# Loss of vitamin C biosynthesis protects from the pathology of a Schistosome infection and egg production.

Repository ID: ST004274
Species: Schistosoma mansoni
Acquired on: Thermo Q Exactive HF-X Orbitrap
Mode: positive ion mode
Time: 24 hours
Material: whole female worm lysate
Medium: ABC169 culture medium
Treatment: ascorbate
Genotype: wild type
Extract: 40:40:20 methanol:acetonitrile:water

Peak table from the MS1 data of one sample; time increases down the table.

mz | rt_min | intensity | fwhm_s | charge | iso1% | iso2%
112.075 | 6.80 | 6.9e4 | 9 | - | - | -
225.071 | 6.80 | 6.6e4 | 16 | - | - | -
84.064 | 6.82 | 1.8e5 | 25 | - | - | -
203.102 | 6.82 | 1.3e5 | 6 | - | - | -
104.087 | 6.84 | 1.7e6 | 14 | - | - | -
170.092 | 6.84 | 5.4e5 | 9 | - | - | -
147.076 | 6.84 | 2.1e5 | 9 | - | - | -
170.094 | 6.84 | 1.2e5 | 8 | - | - | -
431.212 | 6.86 | 2.0e5 | 13 | - | - | -
114.893 | 6.86 | 1.1e5 | 11 | - | - | -
378.131 | 6.88 | 2.1e5 | 8 | - | - | -
148.114 | 6.88 | 1.9e5 | 9 | - | - | -
194.128 | 6.88 | 1.2e5 | 9 | - | - | -
94.065 | 6.88 | 1.1e5 | 16 | - | - | -
82.052 | 6.88 | 8.1e4 | 26 | - | - | -
205.068 | 6.90 | 4.4e5 | 14 | - | - | -
144.065 | 6.90 | 2.1e5 | 6 | - | - | -
447.116 | 6.90 | 1.2e5 | 26 | - | - | -
405.198 | 6.90 | 7.6e4 | 16 | - | - | -
82.065 | 6.90 | 7.3e4 | 10 | - | - | -
218.113 | 6.91 | 1.9e5 | 10 | - | - | -
248.123 | 6.91 | 1.8e5 | 7 | - | - | -
116.078 | 6.91 | 1.6e5 | 21 | - | - | -
146.081 | 6.91 | 1.5e5 | 14 | - | - | -
955.449 | 6.91 | 1.1e5 | 10 | - | - | -
88.021 | 6.91 | 8.0e4 | 23 | - | - | -
127.050 | 6.93 | 2.5e6 | 8 | - | - | -
104.104 | 6.93 | 1.9e6 | 9 | - | - | -
104.113 | 6.93 | 1.7e6 | 8 | - | - | -
81.045 | 6.93 | 5.2e5 | 8 | - | - | -
70.066 | 6.93 | 3.0e5 | 13 | - | - | -
162.075 | 6.93 | 1.5e5 | 24 | - | - | -
103.054 | 6.93 | 1.3e5 | 18 | - | - | -
124.039 | 6.93 | 1.3e5 | 7 | - | - | -
295.102 | 6.93 | 1.2e5 | 17 | - | - | -
808.580 | 6.93 | 9.3e4 | 19 | - | - | -
81.070 | 6.93 | 8.5e4 | 24 | - | - | -
207.097 | 6.95 | 5.0e5 | 7 | - | - | -
103.815 | 6.95 | 2.3e5 | 10 | - | - | -
159.076 | 6.95 | 1.8e5 | 13 | - | - | -
